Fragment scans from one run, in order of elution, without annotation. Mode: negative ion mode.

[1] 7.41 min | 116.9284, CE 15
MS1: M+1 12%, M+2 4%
99.9223 149
99.9263 999
100.9264 444
101.9260 210

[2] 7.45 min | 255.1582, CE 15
79.9555 265
96.0546 968
96.9626 250
107.0514 999
131.8957 656
147.9111 312
149.9073 250
159.8958 515
166.1325 250
197.0279 531
213.0162 328
215.0876 234
235.8116 468
239.1626 328

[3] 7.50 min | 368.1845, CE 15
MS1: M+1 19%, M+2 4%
95.0147 555
96.9597 999
149.9033 447
157.1241 401
167.0707 524
168.9882 354
195.1350 570
203.1776 370
259.1287 647
265.1995 524
293.0029 431
323.1690 408
349.2363 385
353.1906 447

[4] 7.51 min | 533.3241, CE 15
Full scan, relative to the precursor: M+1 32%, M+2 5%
96.9598 877
116.9280 999
207.0609 309
313.1454 286
333.2990 324
346.8751 316
358.2017 377
376.0241 301
439.2445 514
466.2425 417
466.8768 331
467.2477 301
490.2544 279
533.3242 648

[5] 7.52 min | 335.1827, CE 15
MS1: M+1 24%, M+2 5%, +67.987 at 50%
133.0667 157
138.9078 160
157.0878 393
162.0678 887
163.0696 253
176.0820 271
177.0910 999
183.0145 137
187.0747 183
207.8603 233
235.1686 267
258.1596 218
273.1862 180
293.2078 141

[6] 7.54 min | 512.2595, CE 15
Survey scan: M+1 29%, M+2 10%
74.0251 33
96.9599 28
388.3162 50
389.3205 26
432.3049 999
433.3084 331
434.3114 51
512.2598 875

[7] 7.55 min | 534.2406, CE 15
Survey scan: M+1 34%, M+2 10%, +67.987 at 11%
96.9602 96
98.9553 5
112.9868 10
118.9428 19
381.2036 6
387.7624 5
410.2394 6
437.2332 22
438.2270 5
439.2451 10
444.0882 5
481.5461 6
492.2589 5
534.2413 999

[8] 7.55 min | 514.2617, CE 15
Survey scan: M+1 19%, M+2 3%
74.0246 77
96.9601 47
388.3158 29
389.3201 65
432.3043 363
433.3086 999
434.3116 278
435.3118 42
514.2617 673

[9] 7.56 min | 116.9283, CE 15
83.9310 121
99.9266 999
100.1387 235
100.9236 201
100.9277 184
101.0363 121
116.9284 658

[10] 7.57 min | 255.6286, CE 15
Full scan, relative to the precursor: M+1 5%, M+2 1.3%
96.9594 826
100.9305 365
115.0028 365
116.9228 442
118.9424 480
122.9706 480
139.8929 519
140.9872 288
149.9028 288
188.8879 500
195.1710 807
198.0359 999
210.9002 327
239.1671 653

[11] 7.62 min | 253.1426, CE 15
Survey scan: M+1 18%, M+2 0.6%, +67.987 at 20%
105.9382 305
115.9228 231
121.1565 210
133.0643 168
156.0082 158
176.1198 221
179.1424 810
180.1434 158
181.1554 147
191.1420 389
223.1291 242
250.8490 284
253.1414 999

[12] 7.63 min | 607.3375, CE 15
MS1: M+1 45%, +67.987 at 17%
206.0791 123
223.1729 300
337.0310 165
344.8918 144
364.7797 178
379.1254 144
385.1973 186
407.7351 161
430.9586 123
452.2041 110
466.2297 207
471.0988 114
472.2951 131
607.3393 999

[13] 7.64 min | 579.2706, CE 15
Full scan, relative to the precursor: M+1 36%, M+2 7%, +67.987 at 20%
159.9458 561
209.1361 628
249.1689 363
295.1314 363
447.1274 595
463.2708 380
468.7680 380
497.7195 380
511.9932 529
513.2934 610
513.3050 672
514.3010 545
577.6589 595
579.2728 999

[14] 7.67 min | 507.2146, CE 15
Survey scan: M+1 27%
113.0263 44
173.9393 33
193.0379 36
285.1832 32
287.1985 999
288.2024 313
289.2058 96
298.8426 24
331.1779 24
331.1884 154
332.1909 34
463.2303 68
464.2276 37
507.2159 581

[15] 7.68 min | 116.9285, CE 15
72.9933 366
99.9255 960
116.9278 552
116.9321 999

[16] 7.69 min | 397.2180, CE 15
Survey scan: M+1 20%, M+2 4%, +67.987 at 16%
75.0075 87
85.0289 120
104.9280 84
133.0650 101
173.8699 87
198.8233 72
228.1075 80
311.1592 60
313.8839 58
330.1730 87
351.1286 66
355.1463 173
380.2096 68
397.2195 999

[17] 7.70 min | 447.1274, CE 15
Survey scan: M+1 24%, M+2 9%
74.0577 252
134.9052 397
163.0779 281
173.0851 339
196.8689 271
237.1482 291
246.0627 339
268.8040 310
357.0990 252
386.1170 310
401.2000 271
418.1233 542
429.7886 261
447.1266 999

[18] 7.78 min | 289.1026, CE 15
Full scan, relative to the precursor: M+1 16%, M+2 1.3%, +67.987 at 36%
80.9642 299
96.9578 339
96.9608 999
106.9811 165
116.9295 343
124.0090 102
146.9045 191
155.9513 178
157.8962 121
191.0602 127
206.1165 152
226.8771 121
262.3179 165
274.8795 146

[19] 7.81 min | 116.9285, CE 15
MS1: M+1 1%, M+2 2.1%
53.0254 86
99.9258 999
103.0028 63
116.9281 209

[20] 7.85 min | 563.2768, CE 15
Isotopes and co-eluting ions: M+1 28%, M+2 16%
140.9726 298
154.9423 339
175.8603 329
206.8941 679
250.8379 370
272.9370 288
283.1076 401
385.8463 381
388.2471 473
412.1303 494
435.2259 329
455.0299 288
466.1732 288
563.2732 999

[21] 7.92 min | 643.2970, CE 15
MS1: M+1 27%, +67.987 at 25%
116.9276 400
126.0020 766
218.9492 433
254.8383 366
289.7624 400
357.8096 350
406.9622 383
461.8117 599
482.2750 583
531.2230 383
572.9625 333
575.3293 400
597.0626 350
643.3034 999

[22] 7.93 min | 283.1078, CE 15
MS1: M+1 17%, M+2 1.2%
131.8977 49
191.0892 43
199.8470 83
221.0855 43
223.2037 43
238.0358 61
247.8151 49
251.0456 341
262.8929 45
267.0762 999
268.0767 120
268.0829 170
268.2586 182
283.1091 912

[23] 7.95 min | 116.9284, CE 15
74.9886 278
93.0884 294
99.9251 764
99.9855 332
104.0500 323
116.9285 999

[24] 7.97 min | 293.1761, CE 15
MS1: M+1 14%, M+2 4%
96.9626 153
98.9564 39
98.9607 56
148.8992 91
155.9863 66
160.8904 55
179.0398 36
232.8233 52
232.8291 181
235.1402 77
251.1651 43
285.9348 59
293.1758 999

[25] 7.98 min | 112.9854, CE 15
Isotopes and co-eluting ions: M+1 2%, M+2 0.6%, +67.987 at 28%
56.7350 91
97.9314 171
99.9260 999

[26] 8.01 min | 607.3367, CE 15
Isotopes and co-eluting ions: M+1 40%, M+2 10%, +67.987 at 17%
85.0312 12
136.9899 8
182.8968 10
289.8518 8
387.0004 10
429.2784 11
429.2935 16
493.2316 8
511.5870 10
565.1765 9
572.1683 8
589.3345 8
600.5734 11
607.3365 999

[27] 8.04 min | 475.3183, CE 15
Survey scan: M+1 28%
102.9484 198
113.0250 155
114.9320 74
206.8956 161
235.1640 90
259.1993 133
259.2065 242
279.0747 65
303.1948 999
325.1734 65
325.1881 68
326.1825 195
370.7348 90
411.2339 133

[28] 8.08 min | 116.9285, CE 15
81.9656 109
99.9226 218
99.9265 469
100.9260 154
100.9297 108
116.9280 999

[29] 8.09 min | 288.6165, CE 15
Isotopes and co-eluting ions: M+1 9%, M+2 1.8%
79.9581 206
80.9652 137
96.9599 999
106.9823 137
124.9898 323
134.0377 264
159.8904 157
177.9937 157
181.8460 164
207.8574 137
218.9877 235
255.0766 274

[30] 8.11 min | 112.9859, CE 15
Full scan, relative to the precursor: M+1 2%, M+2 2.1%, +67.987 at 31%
64.3577 255
86.8670 280
99.9268 999
100.1247 396

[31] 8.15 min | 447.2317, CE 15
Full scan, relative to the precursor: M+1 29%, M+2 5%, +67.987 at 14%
72.9933 44
75.0097 77
104.9289 35
188.8553 58
211.0164 50
327.1942 47
379.0572 53
382.2731 49
388.2170 58
405.2581 49
418.9757 50
429.2202 66
444.8931 49
447.2316 999

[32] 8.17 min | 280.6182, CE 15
79.9579 713
96.9573 885
98.9566 999
99.9249 428
119.0148 514
128.0315 542
147.0096 828
161.9063 685
251.0453 942
267.0720 542
267.0799 456

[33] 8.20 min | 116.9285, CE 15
99.9267 999
100.9260 420
101.9223 160
102.0091 182
110.8482 83
116.9276 954

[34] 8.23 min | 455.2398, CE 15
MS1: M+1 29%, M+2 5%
96.9602 67
98.9542 14
130.9633 9
146.9603 16
172.9738 9
275.3213 25
288.1943 19
317.9747 10
325.1765 17
347.1057 10
376.2909 17
391.0333 15
404.1077 28
455.2392 999

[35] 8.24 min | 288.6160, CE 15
70.9762 283
79.9591 283
83.9457 409
96.9576 344
96.9611 999
106.9799 220
124.0075 440
153.0083 299
166.9915 346
197.8856 299
206.0013 754
233.0633 723
243.0637 377
247.1780 330

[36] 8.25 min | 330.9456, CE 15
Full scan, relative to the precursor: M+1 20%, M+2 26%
108.9231 783
113.0966 540
163.9656 486
177.0329 999
196.9430 535
223.8661 432
256.0569 378
265.1447 864
297.9647 486

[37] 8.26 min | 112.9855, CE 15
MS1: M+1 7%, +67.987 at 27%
74.9105 244
99.9250 999

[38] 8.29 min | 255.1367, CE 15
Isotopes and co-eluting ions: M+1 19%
88.6934 999
116.9294 441
149.0950 676
149.3697 588
212.2056 794

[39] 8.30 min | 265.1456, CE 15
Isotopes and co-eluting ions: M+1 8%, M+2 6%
96.9599 951
98.9633 120
146.0232 224
202.8900 240
225.0009 232
239.0827 152
251.0428 152
265.1447 999

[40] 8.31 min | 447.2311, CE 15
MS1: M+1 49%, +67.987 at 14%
99.0043 687
221.0830 624
229.0375 624
232.8256 593
233.8309 780
272.2988 749
284.7996 530
286.8679 811
293.7993 780
325.1711 530
359.2515 530
382.2258 718
392.9004 999
428.3389 593

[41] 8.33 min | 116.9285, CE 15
72.0187 174
80.9179 195
99.9266 999
100.9256 608
101.9406 717
116.9294 706

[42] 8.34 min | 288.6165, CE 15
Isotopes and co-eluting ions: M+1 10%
96.9614 999
100.9344 864
124.0067 459
145.0423 702
155.9513 756
205.0606 675
207.8525 486
211.1268 540
216.1858 486
224.1982 783
226.8752 972
246.0863 621
269.7787 405
271.2824 918

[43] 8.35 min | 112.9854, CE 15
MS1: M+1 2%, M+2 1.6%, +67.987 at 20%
97.9308 197
99.9256 999

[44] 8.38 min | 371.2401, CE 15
155.9887 611
168.0275 749
183.0107 971
215.1630 999
256.0780 749
292.7945 555
343.6970 527
353.9057 555

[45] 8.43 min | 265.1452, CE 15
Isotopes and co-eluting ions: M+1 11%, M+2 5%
96.9613 324
108.1350 271
148.9028 313
153.8879 386
173.0957 157
199.0612 219
203.8269 345
205.0853 157
221.1199 271
231.8173 209
265.1455 999

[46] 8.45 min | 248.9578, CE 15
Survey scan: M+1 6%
96.9578 300
116.9273 579
136.0244 519
184.0030 999
184.9988 400
187.8850 460
206.8205 320

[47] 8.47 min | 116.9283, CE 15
60.9589 191
99.9247 999
111.1279 357
114.9201 132
116.9287 944

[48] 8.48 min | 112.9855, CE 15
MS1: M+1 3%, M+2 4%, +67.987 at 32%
99.9250 999
99.9282 233
100.2763 143

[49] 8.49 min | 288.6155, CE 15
90.9036 395
106.9808 520
127.9209 999
156.8682 770
167.0473 437
175.8625 416
237.2635 562
256.8741 395

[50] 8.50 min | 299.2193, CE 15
95.0378 709
100.9329 612
116.9262 451
219.1731 516
263.1292 773
299.2166 999

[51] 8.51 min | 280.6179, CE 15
96.9604 895
180.0691 395
212.0490 853
217.1692 520
238.1031 999

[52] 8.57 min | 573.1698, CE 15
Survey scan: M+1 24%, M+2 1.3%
100.9343 319
112.9869 153
197.0319 293
216.8163 193
306.0281 173
329.1848 312
440.1731 406
448.2697 146
480.2004 146
505.3068 146
509.1951 588
510.1990 133
510.2071 217
573.1698 999

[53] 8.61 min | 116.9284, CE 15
84.9312 233
99.9279 671
100.8641 272
116.9301 999

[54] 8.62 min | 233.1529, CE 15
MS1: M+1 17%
79.9562 712
136.0424 699
143.9622 414
151.0517 427
176.9961 841
189.8504 259
233.1530 999

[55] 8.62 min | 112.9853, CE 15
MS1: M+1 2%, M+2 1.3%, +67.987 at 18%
97.9334 264
99.9254 999

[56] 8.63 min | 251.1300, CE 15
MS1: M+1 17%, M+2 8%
96.9611 999
116.9294 185
159.8927 296
161.0450 407
233.8263 321
251.1291 436

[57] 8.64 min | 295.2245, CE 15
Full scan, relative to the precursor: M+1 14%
144.9067 697
159.8922 473
183.0111 973
185.0073 355
197.0258 526
212.0332 197
232.8297 999
234.8219 263
234.8306 184
235.8274 289
237.2194 302
246.9396 197
253.0795 302
282.7625 328

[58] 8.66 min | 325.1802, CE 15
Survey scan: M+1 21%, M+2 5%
88.9970 83
119.0499 66
130.9660 85
132.0586 57
170.0033 128
183.0112 999
184.0131 62
249.0753 44
253.0900 75
258.1233 53
271.3327 72
284.3334 76
307.2224 44
325.1808 812

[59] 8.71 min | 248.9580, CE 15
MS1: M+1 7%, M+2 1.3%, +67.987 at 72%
148.5257 789
148.9016 999
186.9417 789

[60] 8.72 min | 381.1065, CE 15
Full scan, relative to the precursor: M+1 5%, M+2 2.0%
167.8599 450
187.0369 954
192.8442 431
194.0849 999
238.8349 500
265.0533 726
297.2387 590
298.8011 409
317.2090 431
381.1103 340

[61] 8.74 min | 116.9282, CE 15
56.9149 70
70.9697 127
83.9297 62
99.9259 999
100.9232 105
101.9240 54
105.8688 74
107.9555 70
109.8434 70
116.9284 295

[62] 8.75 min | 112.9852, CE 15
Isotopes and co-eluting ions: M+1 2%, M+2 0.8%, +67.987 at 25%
93.6902 382
99.9267 999

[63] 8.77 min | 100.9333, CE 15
100.9321 999

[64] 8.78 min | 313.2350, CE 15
93.0329 591
114.9469 306
129.8769 591
216.0570 571
220.8544 367
226.0630 367
251.7912 469
267.2373 999
296.9975 408
313.2338 734

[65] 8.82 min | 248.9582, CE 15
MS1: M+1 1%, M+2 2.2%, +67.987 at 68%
82.8807 638
97.1367 999
148.7996 416
233.9344 555

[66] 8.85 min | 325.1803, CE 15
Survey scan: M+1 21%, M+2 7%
102.9496 111
119.0503 182
183.0111 992
184.0132 104
185.0083 115
198.0314 85
209.0299 89
229.0990 97
237.8710 115
243.1792 97
267.1039 100
282.2486 104
295.2898 171
325.1816 999

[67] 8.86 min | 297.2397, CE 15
115.9201 381
145.0635 501
178.0477 301
183.0131 999
183.1365 621
197.0230 541
237.0618 661
238.8323 321
239.8343 401
280.2346 441
289.1538 862
297.2370 361

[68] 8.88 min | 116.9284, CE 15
50.0625 175
81.9210 119
99.9256 999
100.9256 105
103.8993 105
109.1404 105
116.9294 880

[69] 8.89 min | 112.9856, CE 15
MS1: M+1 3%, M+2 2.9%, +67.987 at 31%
75.3050 159
99.9251 999

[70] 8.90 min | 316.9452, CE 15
182.0717 459
199.8530 648
234.2625 999
247.1657 459
254.8567 594

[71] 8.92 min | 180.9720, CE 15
181.0536 999

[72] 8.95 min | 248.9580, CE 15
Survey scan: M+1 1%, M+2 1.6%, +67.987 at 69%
107.0319 204
121.8697 999
135.0442 194
181.0295 265
211.0934 337
234.1092 337
235.1239 347

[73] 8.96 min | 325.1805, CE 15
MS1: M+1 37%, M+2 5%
79.9601 271
119.0479 251
146.9381 172
150.9140 148
183.0076 285
183.0144 591
184.0146 276
184.0221 89
187.0027 118
198.0326 167
249.9887 93
293.1109 103
300.8076 98
325.1809 999

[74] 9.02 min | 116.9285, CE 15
63.9604 260
66.0788 452
77.8937 260
81.9430 226
81.9466 225
87.0189 753
93.0115 643
99.9241 588
99.9747 683
116.9289 999

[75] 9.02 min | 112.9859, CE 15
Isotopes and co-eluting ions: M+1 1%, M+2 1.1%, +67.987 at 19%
55.5742 135
61.5636 254
99.9245 999
99.9286 217
100.7445 118

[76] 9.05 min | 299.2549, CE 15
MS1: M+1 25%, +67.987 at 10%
99.9268 292
101.9332 134
116.9271 265
117.9298 247
167.1441 114
184.0157 99
185.0081 218
199.0249 193
199.0506 119
206.8327 104
223.9909 297
227.0685 129
281.2448 307
299.2541 999

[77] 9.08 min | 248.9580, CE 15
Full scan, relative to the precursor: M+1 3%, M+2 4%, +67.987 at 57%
88.1004 270
92.0254 270
116.9312 160
121.0326 160
185.1521 190
189.1274 230
202.0472 320
205.1590 999
206.0598 340
234.1094 230

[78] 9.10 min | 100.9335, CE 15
100.9364 999

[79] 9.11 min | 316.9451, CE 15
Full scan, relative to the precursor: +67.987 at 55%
114.1367 928
116.9279 785
138.9104 404
156.8689 476
196.1968 904
205.1573 896
205.1649 640
216.8471 333
230.8361 523
249.1489 500
251.1265 357
253.2124 999
301.0360 380

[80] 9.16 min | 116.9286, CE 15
99.9273 999
100.9254 292
101.9239 157
116.9273 577

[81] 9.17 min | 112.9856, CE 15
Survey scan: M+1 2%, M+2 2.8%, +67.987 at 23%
99.9254 999

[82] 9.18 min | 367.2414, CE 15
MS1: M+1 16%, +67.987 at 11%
100.9555 107
116.9299 56
132.1107 114
154.1296 48
189.1712 41
259.2027 74
281.2491 74
290.7913 74
297.2389 61
299.2556 999
299.8515 47
299.8596 43
300.2592 145
327.2516 46

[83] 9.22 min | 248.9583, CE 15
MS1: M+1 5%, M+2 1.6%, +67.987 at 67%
134.0129 999
198.6084 555
208.0499 925

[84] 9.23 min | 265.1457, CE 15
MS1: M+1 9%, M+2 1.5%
54.0206 205
84.0460 525
96.9605 589
116.9275 384
120.1023 282
153.0145 243
167.0330 295
180.0402 333
182.8801 295
207.1433 307
246.8414 320
265.1449 999

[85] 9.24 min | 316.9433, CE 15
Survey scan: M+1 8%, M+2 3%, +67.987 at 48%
99.9277 355
112.9856 444
113.9911 999
114.9326 355
128.0609 355
144.8960 333
186.8782 333
199.8462 333
232.9900 866
243.1468 533
274.7849 422
310.0685 533

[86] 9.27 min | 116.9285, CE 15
55.0528 239
56.9320 140
72.0503 116
85.9025 512
90.0519 148
90.9942 182
94.1205 272
99.9248 999
100.9216 102
100.9256 516
101.9250 198
116.9279 528

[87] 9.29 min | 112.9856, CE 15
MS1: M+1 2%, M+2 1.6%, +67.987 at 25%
69.2783 176
72.2341 276
99.9249 999
99.9278 716

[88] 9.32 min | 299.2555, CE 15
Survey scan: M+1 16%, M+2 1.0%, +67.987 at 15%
99.9275 244
116.9273 177
123.8860 166
160.0635 244
183.0092 556
186.0340 233
198.0366 332
211.1011 244
227.1140 210
235.0817 199
238.8331 354
239.1623 388
258.7311 288
299.2572 999

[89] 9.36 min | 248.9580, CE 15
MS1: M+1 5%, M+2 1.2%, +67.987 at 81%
54.9316 730
57.9551 730
78.9603 730
117.9272 913
148.9010 577
159.8929 577
170.0347 999
220.0971 577
232.9367 730

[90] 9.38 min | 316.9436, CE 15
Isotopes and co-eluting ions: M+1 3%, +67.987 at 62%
58.0136 298
112.9850 457
116.9255 999
116.9295 364
145.0765 275
159.8961 172
173.9909 310
181.9902 390
194.9065 367
196.0741 160
198.8587 241
232.9897 424
233.9859 172
272.7867 183

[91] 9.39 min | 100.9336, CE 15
99.9248 708
100.9268 231
100.9342 999

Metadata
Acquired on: Waters SYNAPT G2-S
